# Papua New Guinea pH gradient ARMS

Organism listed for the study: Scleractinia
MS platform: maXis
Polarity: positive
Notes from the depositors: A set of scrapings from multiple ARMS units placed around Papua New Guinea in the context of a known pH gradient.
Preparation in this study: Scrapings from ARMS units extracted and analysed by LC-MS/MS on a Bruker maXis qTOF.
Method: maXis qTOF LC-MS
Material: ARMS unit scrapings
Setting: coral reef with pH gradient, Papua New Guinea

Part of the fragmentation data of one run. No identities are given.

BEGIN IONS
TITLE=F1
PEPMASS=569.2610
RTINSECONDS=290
104.1069 852
123.1199 764
135.0000 999
161.0928 808
171.0165 808
183.1197 970
183.1467 764
184.0712 867
187.1082 882
193.1562 779
220.0012 837
226.9418 882
229.1056 837
235.0997 779
249.1104 837
252.0908 764
266.1143 823
299.2083 940
301.2221 808
309.1768 808
335.1698 808
336.0229 779
339.0906 808
374.1678 793
384.2243 764
401.1818 764
414.2617 823
419.7074 985
427.2512 837
449.3148 764
472.9980 896
483.3642 779
499.5511 911
519.0696 823
525.2818 779
526.3040 955
END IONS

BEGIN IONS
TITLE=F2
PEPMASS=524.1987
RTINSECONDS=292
119.0815 957
127.1334 915
131.0861 777
132.0769 777
148.0038 846
161.1280 790
162.1172 985
172.1111 805
174.0801 777
175.1109 805
176.1474 819
179.0676 929
188.0620 902
192.1394 888
207.0154 777
228.0673 957
262.0617 943
263.1808 777
281.1108 888
285.1863 777
286.1416 819
289.1314 943
315.1576 888
327.1620 805
344.0812 860
364.1455 832
364.1911 832
376.0831 805
397.1099 832
398.8687 777
413.1117 957
426.2352 777
506.2117 999
506.2898 805
508.2024 819
509.3394 888
END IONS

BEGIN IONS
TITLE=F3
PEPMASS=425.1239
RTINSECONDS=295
91.0998 19
93.0668 18
104.1105 19
115.0595 20
152.0488 16
163.0737 18
170.0599 203
171.0614 86
184.0685 19
184.8875 19
207.0266 19
208.0036 30
208.0961 17
209.0186 18
221.0055 17
221.1327 17
223.0929 29
224.0673 999
225.0696 130
226.0748 22
235.9696 22
240.0007 17
240.0329 38
241.0359 28
241.1119 20
242.0775 131
258.0049 26
258.0446 28
259.0468 22
262.0324 21
276.0501 40
281.1874 19
286.0302 25
294.9576 17
309.1368 19
404.1521 17
END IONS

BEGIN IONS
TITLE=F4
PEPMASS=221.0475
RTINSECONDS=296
93.0668 153
102.9966 187
108.0085 156
109.0639 153
112.9829 129
115.0547 380
120.0475 156
121.0680 147
123.0799 159
124.9895 184
130.9834 141
131.0540 153
131.0837 126
137.0910 165
142.0634 267
143.0617 110
149.9482 141
153.0222 153
157.0164 165
159.0629 77
160.9863 113
162.9391 123
170.0591 999
170.2206 74
173.0992 135
175.0054 135
176.9802 132
178.9971 331
179.0247 110
180.0914 123
187.0370 129
199.0050 221
208.0031 521
209.0071 120
216.9737 138
END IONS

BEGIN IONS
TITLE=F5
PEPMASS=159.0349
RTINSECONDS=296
97.9895 111
105.9624 174
113.9645 147
115.0552 999
116.9744 109
117.0592 309
131.9692 84
141.0527 46
142.0653 244
144.0441 104
145.0561 210
148.0630 43
END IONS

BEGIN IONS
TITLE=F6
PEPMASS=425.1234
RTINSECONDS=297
112.9934 258
124.0842 174
133.0069 168
135.0782 157
135.1106 163
138.0762 166
141.0668 171
144.0894 180
145.0993 157
170.0583 270
173.0363 166
179.1072 160
184.0708 163
199.0330 180
224.0646 999
225.0734 202
239.0704 160
242.0809 337
254.1513 177
263.0351 196
269.0957 168
278.2095 177
294.1650 182
298.1104 154
300.0929 177
301.0555 230
313.1441 194
315.1571 182
325.1703 166
357.1568 188
364.1715 182
367.1170 163
375.2146 166
376.2099 174
402.2098 168
412.1367 230
END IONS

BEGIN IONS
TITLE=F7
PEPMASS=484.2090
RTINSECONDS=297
95.0858 703
107.9692 703
119.0660 863
126.0160 851
137.0421 654
152.0611 765
157.0961 789
166.0632 678
170.0635 716
175.0290 777
182.1161 691
183.0573 691
195.0355 753
197.0501 678
199.0246 728
205.1238 765
228.0519 802
229.1230 802
237.0190 678
271.0253 678
284.0040 691
307.1741 962
308.0852 666
308.2144 666
316.1577 753
321.1027 827
330.0512 802
348.2726 901
349.1869 753
351.9181 678
374.1275 728
396.1857 913
425.2818 765
452.2235 999
465.2980 753
467.2620 691
END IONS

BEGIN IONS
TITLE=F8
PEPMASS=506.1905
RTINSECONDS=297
119.0878 629
121.1008 909
123.0798 651
128.0684 606
133.1010 797
136.1074 606
143.0831 629
147.1138 617
169.1188 640
170.0648 999
173.0180 640
175.1528 741
191.0372 640
195.0271 595
199.1144 685
210.0816 629
220.0803 629
249.1789 842
263.0545 651
279.0287 640
285.2026 606
300.0343 685
323.2245 640
346.0033 663
368.1053 674
373.1973 674
389.2485 696
402.1859 763
415.4807 707
425.2777 651
440.2436 640
447.9099 696
454.1652 741
487.3088 640
503.2484 808
504.1954 617
END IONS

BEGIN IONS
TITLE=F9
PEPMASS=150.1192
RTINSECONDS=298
91.0598 37
92.9595 18
95.0763 27
97.9917 16
103.0534 27
104.0437 25
106.0673 27
107.0718 27
108.0811 25
115.0558 26
117.0510 21
117.0694 24
119.0817 35
120.0824 120
120.9215 19
121.0288 29
121.0805 24
121.1032 26
122.0028 15
122.0959 27
129.1339 29
134.0960 353
134.9514 21
135.1038 999
135.1780 10
136.1073 209
137.1093 35
138.0903 30
138.1139 12
143.0025 34
144.0563 36
148.1190 40
END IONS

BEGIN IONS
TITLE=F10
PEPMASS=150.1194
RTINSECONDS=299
52.9201 34
91.0611 26
93.0709 30
94.0643 38
105.0656 36
106.0700 40
107.0752 43
108.0792 40
108.9083 34
109.0849 44
115.0508 24
116.9263 34
119.0717 30
120.0806 231
121.0866 75
122.1016 45
132.0862 50
133.0830 26
133.8694 44
134.0968 757
134.1269 36
135.1039 999
136.1080 208
136.9028 11
137.0216 15
137.1078 38
148.1143 76
END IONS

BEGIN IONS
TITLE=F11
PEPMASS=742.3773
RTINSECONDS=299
129.0911 102
149.0968 107
165.0753 107
191.1817 109
219.1756 137
227.1788 127
233.1934 104
241.1311 114
242.0777 97
252.2046 109
284.1290 104
311.1292 124
350.2002 100
375.2003 97
399.2072 99
401.2617 99
405.3629 181
427.2143 99
431.1765 125
440.0696 104
482.3998 860
483.3958 428
484.3928 120
499.3742 107
500.4113 999
501.4106 261
502.4168 246
519.7683 100
575.1492 102
595.9430 97
644.4610 202
662.3617 114
662.4595 248
663.4705 117
727.4444 102
739.3635 161
END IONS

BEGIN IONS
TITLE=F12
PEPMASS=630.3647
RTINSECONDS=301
107.0861 112
133.0952 92
157.0979 78
177.0519 70
211.1483 133
241.0844 77
263.1797 77
318.2246 67
350.6840 76
353.1967 67
357.2627 70
359.2857 80
371.2722 127
377.2890 83
389.2855 100
410.2608 65
411.2732 68
432.3109 83
449.3016 65
456.3911 68
480.3267 89
491.3220 67
492.3478 545
493.3473 200
509.1417 76
510.3563 999
511.3625 415
512.3572 119
552.3632 492
553.3719 244
554.3762 80
570.3792 305
571.3896 90
596.3065 85
612.3921 388
613.3843 121
END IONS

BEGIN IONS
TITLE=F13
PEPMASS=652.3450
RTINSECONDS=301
121.1009 262
145.0564 235
162.0564 275
168.1396 275
170.0598 244
175.0819 253
179.1394 262
184.0687 235
191.1118 226
192.1063 280
209.1473 226
231.2006 275
236.0738 364
273.0642 226
288.2630 240
298.0627 302
298.1795 226
327.2520 275
331.1916 240
341.0905 249
374.0711 337
384.1731 226
393.2013 231
405.2174 249
410.7205 280
427.2054 257
457.2715 302
475.1597 311
489.0992 266
532.3449 284
581.2546 244
592.3588 999
593.3605 466
616.3191 249
619.4159 262
649.4097 293
END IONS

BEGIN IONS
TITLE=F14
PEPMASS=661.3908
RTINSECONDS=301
95.0452 483
149.1014 442
161.1330 442
167.1064 500
186.0993 459
190.1611 418
204.0857 508
217.0736 540
229.0240 614
237.1637 450
253.1881 434
270.1026 508
271.0028 516
271.1437 434
274.1835 475
279.0391 483
289.1455 737
305.1305 418
307.0839 540
311.1076 426
319.1768 999
325.1349 467
341.0905 459
341.1162 557
363.2232 491
376.1680 442
377.2263 434
383.2102 565
404.2205 467
425.0075 516
431.1303 516
432.1682 434
439.1592 442
492.1365 516
554.1006 508
594.3010 467
END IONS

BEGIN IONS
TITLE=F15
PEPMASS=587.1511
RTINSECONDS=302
93.0765 164
119.0879 191
121.0812 182
132.0883 167
154.0852 164
161.1305 173
171.0787 173
172.1528 167
173.1282 176
182.1029 206
184.0723 245
185.0935 179
200.9781 176
246.1350 170
250.1003 224
258.1555 182
263.1582 212
264.0629 173
265.1863 176
281.0273 179
293.0674 188
307.0595 191
370.1093 245
388.1661 182
405.2215 185
407.1547 167
407.2029 206
411.1441 176
432.2013 304
449.1835 200
489.2313 215
498.8434 167
504.2879 188
527.2337 239
538.3057 185
585.2855 999
END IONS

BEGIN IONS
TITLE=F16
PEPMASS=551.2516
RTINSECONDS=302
107.0853 268
119.0862 297
135.1200 276
147.1226 255
152.0563 259
168.0776 339
169.0983 318
181.1025 263
183.1221 268
184.0732 999
190.0457 263
191.1502 334
195.0748 297
199.1258 284
201.1389 284
227.1794 263
245.1929 259
252.1093 259
255.2219 284
259.1421 301
267.0936 380
278.1222 293
293.0673 297
299.2319 284
323.0996 268
387.0023 305
389.1564 272
419.2583 268
437.3376 765
438.3423 259
451.1650 326
451.2781 961
452.2776 556
465.2770 259
481.1966 259
483.2496 301
END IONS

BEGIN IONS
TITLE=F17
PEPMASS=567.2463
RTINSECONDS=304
109.0993 469
112.0875 387
130.0287 476
138.0635 442
145.0564 401
173.0576 428
175.1136 387
190.1035 394
196.0866 415
207.1242 394
231.2158 543
247.0320 455
248.0527 415
258.0724 387
265.0438 408
265.2123 387
267.1377 462
281.0410 408
297.2147 415
324.0844 448
343.1777 435
360.1031 442
360.2029 408
393.1934 455
400.0875 394
428.1315 612
432.0483 455
473.1014 421
474.6914 415
497.1248 550
505.2827 442
506.3659 442
507.3740 442
525.2853 999
526.2949 408
543.3459 435
END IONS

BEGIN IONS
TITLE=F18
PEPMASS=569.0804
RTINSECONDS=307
128.0607 245
129.0705 243
131.0493 999
132.9664 248
140.0370 277
143.0880 298
145.1007 467
156.9629 256
158.9644 300
171.0797 833
172.0861 366
173.0889 253
183.0383 240
184.0786 424
240.0990 280
244.0236 271
249.0505 229
249.0894 264
251.0046 561
251.0898 300
252.0084 269
253.0045 467
261.0510 311
291.0588 250
292.0854 277
309.0649 232
310.1105 256
339.1560 277
353.1180 306
364.0310 248
390.0351 685
391.0237 295
392.0334 635
407.0553 330
434.0377 285
567.2667 369
END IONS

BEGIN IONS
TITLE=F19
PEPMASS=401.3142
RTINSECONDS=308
87.0525 83
97.0816 77
99.0444 72
99.0781 73
104.0618 70
107.0853 149
112.0749 270
114.0545 135
116.0698 999
117.0735 145
122.0994 71
136.0215 72
142.9366 86
149.1281 80
158.0798 708
158.9937 111
159.0835 148
174.9871 73
175.1477 109
184.0957 81
209.1917 99
218.1657 80
219.0937 71
244.2243 73
250.0470 90
265.1700 76
278.2442 150
279.1204 123
280.2601 87
306.2369 89
309.1977 72
324.2499 519
325.2532 117
342.2654 614
371.0479 75
399.2557 94
END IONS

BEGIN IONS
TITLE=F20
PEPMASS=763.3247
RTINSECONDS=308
115.0528 699
138.0997 987
145.0458 799
147.1154 637
177.0916 899
199.0697 787
201.0853 624
269.1842 724
283.2469 699
284.7293 637
285.1596 662
316.9902 649
335.1984 649
370.0514 787
374.1865 724
383.2569 924
383.2881 724
387.1786 649
405.1733 737
407.2455 999
409.2386 649
423.3760 674
426.7652 699
436.2612 674
443.1175 699
478.6888 687
481.3965 761
487.1689 662
491.3067 649
503.3071 662
528.0350 787
539.3450 737
607.0507 674
680.3825 724
699.3147 649
742.4200 749
END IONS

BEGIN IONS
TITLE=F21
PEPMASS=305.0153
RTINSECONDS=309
114.9675 299
116.0219 416
124.0512 338
125.9906 308
128.0597 313
129.0689 313
131.0018 353
143.0859 333
149.0335 313
149.0675 318
162.0058 323
167.0152 304
169.0337 377
171.0807 318
177.1050 323
177.9785 465
179.0117 313
184.0607 392
192.0224 548
194.1225 338
203.0658 328
210.0301 323
219.0221 402
224.0041 323
232.1277 338
238.9958 999
240.1954 333
240.2355 308
245.0186 353
248.1626 333
255.0366 411
257.0077 495
257.1720 318
260.9258 304
265.1670 323
288.0165 318
END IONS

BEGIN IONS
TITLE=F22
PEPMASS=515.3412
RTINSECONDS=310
101.0850 223
119.0825 496
121.1048 238
123.1153 234
144.0491 223
144.0993 219
144.9822 265
147.1194 330
149.1404 250
161.1356 219
177.2003 231
180.0944 238
183.0954 215
186.1103 300
191.1350 219
198.0827 227
207.1128 219
208.0533 288
213.1246 273
233.1597 250
247.0133 273
254.0218 231
258.9364 242
345.2505 357
350.0285 219
352.0719 215
359.1612 323
373.2288 353
393.3356 277
408.4933 219
411.0595 238
411.2452 254
470.2317 219
497.3690 231
513.3566 999
513.8229 261
END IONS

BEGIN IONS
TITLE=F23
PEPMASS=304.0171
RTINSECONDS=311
97.0698 402
125.0618 408
128.0669 421
129.0073 446
129.0676 635
130.0696 735
131.0451 396
131.0865 408
133.0599 396
138.0343 534
143.0826 515
148.0124 396
153.1455 484
155.0824 390
158.9963 402
168.0210 390
171.0779 553
175.0767 377
177.9895 465
179.0100 421
179.0303 434
180.0222 446
182.1030 465
183.1169 722
195.0025 402
200.0454 515
201.0321 811
210.0344 766
213.9971 434
216.0779 440
219.0397 521
225.0239 396
238.9965 679
248.1531 402
255.0314 999
257.1491 427
END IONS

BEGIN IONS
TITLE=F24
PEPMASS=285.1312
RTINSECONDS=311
98.9752 347
107.0841 334
109.0993 206
110.9761 193
112.9936 200
115.0512 518
117.0704 206
119.0163 216
119.0853 619
128.0612 527
129.0710 999
130.0781 540
131.0009 193
133.0630 341
133.1058 216
141.0458 193
141.0706 698
142.0766 377
143.0286 193
143.0881 357
144.0936 354
145.0681 197
145.1002 524
154.0695 206
155.0835 367
156.0903 197
167.0819 380
169.0976 593
178.0777 275
179.0828 603
182.0681 328
191.0831 216
194.0753 249
204.0928 200
208.1279 308
211.1159 259
END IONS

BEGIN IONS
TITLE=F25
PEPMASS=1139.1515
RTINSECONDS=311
131.1226 177
146.9972 174
156.0679 191
228.1334 161
250.1006 174
253.0109 168
384.0094 237
390.0427 187
405.2216 174
407.0525 549
408.0657 187
409.0547 660
449.0721 411
450.0867 223
451.0686 368
452.0745 250
474.0543 164
483.1800 161
490.2532 191
521.2978 210
535.0825 368
552.0989 164
554.1804 194
567.2908 174
568.2707 184
569.1113 999
570.1163 342
570.2050 158
571.1060 858
571.2177 191
572.1171 480
573.3761 155
591.0977 263
592.1036 279
741.1520 184
1107.7911 270
END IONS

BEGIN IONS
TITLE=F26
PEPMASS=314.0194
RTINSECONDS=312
107.0897 201
119.0825 179
126.0965 193
128.0595 167
133.0644 182
133.1045 255
137.0594 999
138.0599 170
147.1220 207
150.0140 167
155.0625 201
155.0857 190
161.0180 221
165.0928 170
165.1312 250
170.0364 196
172.0561 179
179.1047 219
192.0648 196
195.0162 165
197.1229 199
199.0528 176
211.9783 167
212.2392 185
213.1651 170
226.0429 162
234.0568 176
240.1104 162
244.0163 187
255.1470 179
259.1155 204
260.1577 196
277.1817 185
289.1487 179
292.1140 173
294.1346 224
END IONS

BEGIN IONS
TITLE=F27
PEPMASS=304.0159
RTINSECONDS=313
118.0715 523
118.9207 468
121.0630 718
124.0112 492
129.0682 827
133.0598 460
141.0669 531
147.0984 601
149.1378 453
151.0102 484
154.0827 578
155.0813 515
169.0993 937
177.1524 500
180.0808 554
183.0580 531
184.0497 546
185.0209 468
187.0806 523
188.1082 492
194.0336 523
195.0134 523
201.0513 460
201.1247 468
203.9883 500
210.0335 999
213.0198 460
213.0663 523
215.1864 484
243.1396 500
246.0880 492
265.0500 500
272.1177 484
275.0166 718
276.0186 468
285.1443 500
END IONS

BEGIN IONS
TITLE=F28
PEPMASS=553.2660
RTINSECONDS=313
104.0455 328
107.0490 317
119.0314 295
133.0506 333
139.1112 349
174.0432 344
181.1185 295
185.0946 306
187.1478 333
199.0612 403
205.1240 365
238.0838 312
252.0777 306
269.1319 306
283.1229 338
287.0746 338
293.1251 446
309.1728 312
318.1463 349
326.2565 360
330.9270 322
334.0806 344
339.1582 338
354.2220 328
362.0406 371
373.2437 322
386.2157 333
387.2332 376
401.2089 306
454.2759 349
484.2193 457
492.4320 435
494.3669 441
533.1646 413
537.2946 338
551.2780 999
END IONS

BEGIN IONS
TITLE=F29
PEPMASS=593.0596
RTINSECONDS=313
137.0578 22
205.0199 61
221.0506 19
223.0320 25
224.0365 19
247.0330 83
262.9933 11
265.0412 28
277.0432 41
289.0437 13
323.1746 12
331.0574 14
334.2442 12
339.0019 11
341.0945 107
343.0984 14
349.0625 37
367.0745 999
368.0758 195
369.0779 35
370.0752 16
372.1601 12
373.0245 11
375.2263 11
385.0874 25
386.1006 20
414.2365 13
429.0439 12
430.0471 15
431.0357 22
471.0486 16
471.1463 13
511.2629 14
532.0620 18
591.0930 27
591.3873 12
END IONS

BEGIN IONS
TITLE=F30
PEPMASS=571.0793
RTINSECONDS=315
97.0278 124
131.0487 637
134.9610 177
140.0331 133
156.9622 252
157.0609 133
158.9617 138
166.0119 205
171.0796 999
172.0856 258
183.0396 205
202.0443 135
208.0244 160
225.0515 341
232.0224 178
249.0492 293
250.0942 153
251.0055 191
251.1288 122
253.0043 250
291.0588 155
310.1051 155
327.1423 130
345.2412 194
346.0208 137
350.0172 144
390.0289 246
391.0333 129
392.0281 295
407.0594 131
409.0577 153
432.0339 146
487.0609 135
494.3624 279
554.3793 258
569.2933 512
END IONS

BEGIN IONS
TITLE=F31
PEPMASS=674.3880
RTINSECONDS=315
95.0838 235
107.0859 126
116.0709 129
149.0623 142
169.0566 133
175.0368 133
204.0022 138
210.1911 156
221.0408 135
239.1534 133
244.0128 140
246.1252 140
289.1740 149
311.0824 131
329.1796 413
345.2373 135
353.1585 142
355.1378 149
356.1982 142
357.1002 129
367.1473 135
373.2858 435
375.2453 144
387.3580 165
431.0427 142
431.1336 133
434.3419 147
435.3411 183
494.3611 329
511.2939 129
530.1398 149
554.3859 999
555.3859 422
556.3911 129
643.1733 135
672.3857 156
END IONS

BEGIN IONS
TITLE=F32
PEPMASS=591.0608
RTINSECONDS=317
115.0337 39
120.0914 35
129.0666 40
162.0389 45
184.0742 35
205.0229 65
206.0061 42
206.0289 37
216.0781 36
221.0030 44
231.1071 34
235.0692 37
247.0335 109
266.7510 36
275.1697 35
277.0497 35
288.1687 35
289.0527 42
314.0370 44
331.1956 39
333.1688 41
341.0935 169
349.0616 58
361.7384 35
365.0998 36
367.0741 999
367.1574 39
368.0712 194
369.0786 74
370.0218 39
374.6646 42
396.2383 44
410.1041 36
411.1809 37
473.0440 52
589.3585 46
END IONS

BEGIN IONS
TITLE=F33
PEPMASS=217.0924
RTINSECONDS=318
52.9361 63
97.9676 90
102.9828 62
103.9221 69
110.9763 46
115.0549 999
115.9771 47
116.0593 84
117.0663 116
118.0783 49
127.0541 50
129.0708 59
130.0676 59
131.0796 50
134.0998 85
134.9446 60
135.0556 72
137.0380 68
141.0579 84
142.0655 272
143.0685 100
144.9920 70
151.0718 51
152.0469 48
160.1169 57
165.0754 60
168.0729 61
169.0470 57
170.0605 591
171.0141 52
171.0606 105
175.0086 58
177.0100 53
185.0479 56
188.0788 57
197.1347 52
END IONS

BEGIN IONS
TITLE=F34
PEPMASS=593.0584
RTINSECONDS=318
115.0403 41
176.9888 41
179.1399 49
185.0434 57
205.0224 157
210.1199 45
234.0666 36
247.0330 45
265.0444 37
271.1771 37
331.1163 39
341.0948 127
349.0607 45
350.0573 87
350.2042 36
367.0756 999
367.1286 46
368.0600 858
369.0650 131
369.2579 41
373.2103 38
374.0910 41
386.0680 85
406.0682 39
409.2063 39
430.0265 42
432.2147 46
433.2953 39
458.6611 37
480.0364 38
492.0317 38
512.1741 42
556.0619 36
575.3146 55
591.0804 122
591.2807 50
END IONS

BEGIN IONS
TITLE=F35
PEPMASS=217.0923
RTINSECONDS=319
97.0620 155
98.9712 119
105.0703 216
107.0879 130
114.9163 77
115.0543 999
116.0594 177
117.0509 152
128.0686 113
130.0719 122
132.0973 185
134.0604 194
141.9857 174
142.0637 714
143.0699 158
145.0612 149
145.1020 166
147.0286 111
151.0030 113
154.9833 133
155.0502 102
159.1134 196
161.0622 133
166.0482 133
166.9778 144
170.0587 888
171.0293 116
171.0588 163
174.0302 160
180.0543 111
181.0303 55
193.0149 122
END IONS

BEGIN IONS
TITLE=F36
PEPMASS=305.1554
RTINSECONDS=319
101.0218 99
105.0700 166
107.0855 138
119.0880 103
121.1006 118
125.0233 252
138.1068 107
142.9977 125
145.0756 107
154.0779 112
156.0331 109
157.0989 110
168.0003 105
169.0725 103
171.1216 156
179.0902 121
180.0960 101
180.1157 107
182.0506 307
184.1039 129
184.1255 109
185.1260 121
190.0486 116
195.0647 999
196.0694 167
199.1457 120
205.1185 118
208.0693 112
209.1254 121
221.0798 247
234.0478 101
238.9078 103
253.0141 120
275.0410 118
287.0985 123
305.1598 120
END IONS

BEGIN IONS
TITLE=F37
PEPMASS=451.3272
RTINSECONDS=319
95.0860 254
97.0698 275
116.0680 978
119.0847 393
127.0751 284
139.1261 296
142.0551 267
143.1167 258
152.9879 258
156.0903 262
158.0797 614
171.0788 258
172.0876 258
176.0946 292
184.0715 292
203.0998 292
203.1366 372
215.1720 279
218.1658 267
237.0718 267
238.0861 275
238.1455 267
248.1311 262
249.0788 398
277.2171 279
296.1658 305
297.1118 288
325.1709 267
330.2037 279
351.1501 279
377.2535 267
390.1921 301
392.2719 999
393.2786 292
393.3237 267
449.2499 474
END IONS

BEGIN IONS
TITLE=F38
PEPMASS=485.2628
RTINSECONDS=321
107.0865 161
120.0936 119
131.0839 191
135.0795 204
137.0583 629
143.0929 119
147.1147 239
148.1191 216
149.0969 161
159.1177 188
163.0741 679
173.1364 168
175.0729 170
175.1086 165
176.0764 117
177.0880 216
178.0957 129
189.0878 335
189.1667 138
190.0928 126
203.1061 999
203.1439 177
204.1085 347
207.1212 119
227.1740 188
233.0450 120
239.1728 142
245.2215 156
253.1936 159
255.2511 122
256.1422 172
271.2032 151
283.2049 119
306.0391 124
407.2667 197
422.1934 135
END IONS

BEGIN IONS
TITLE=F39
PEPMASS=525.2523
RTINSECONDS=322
109.1059 592
113.0701 592
127.1114 557
140.0670 548
153.0647 663
155.0903 513
161.1378 495
162.1380 566
175.1062 513
195.1337 504
203.1043 813
205.0849 769
224.1418 539
235.0422 566
255.1497 513
261.1772 583
271.1274 866
276.1817 513
298.1530 778
309.1809 548
318.1723 521
325.1036 840
345.1688 804
345.2442 910
357.2200 513
365.1613 645
365.2260 583
373.2336 628
399.2754 513
429.2989 504
445.2726 539
452.2438 575
465.2624 999
466.2956 513
510.2126 504
523.6992 663
END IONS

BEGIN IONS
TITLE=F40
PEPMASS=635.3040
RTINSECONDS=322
123.1179 397
134.1045 457
139.0818 476
145.1024 404
161.1335 417
172.1038 384
175.0798 404
179.0909 404
187.1330 384
189.1667 536
195.0280 404
206.1093 483
207.1707 370
209.1490 509
229.1933 370
261.1515 470
353.0855 397
363.0837 662
364.1024 404
365.1089 999
365.1537 384
381.2504 424
389.2385 364
403.1182 430
416.1969 424
440.2372 794
476.2203 397
482.2675 364
493.1849 542
494.3789 443
512.3636 457
515.3681 430
529.2082 430
530.1655 450
573.4094 370
574.3438 390
END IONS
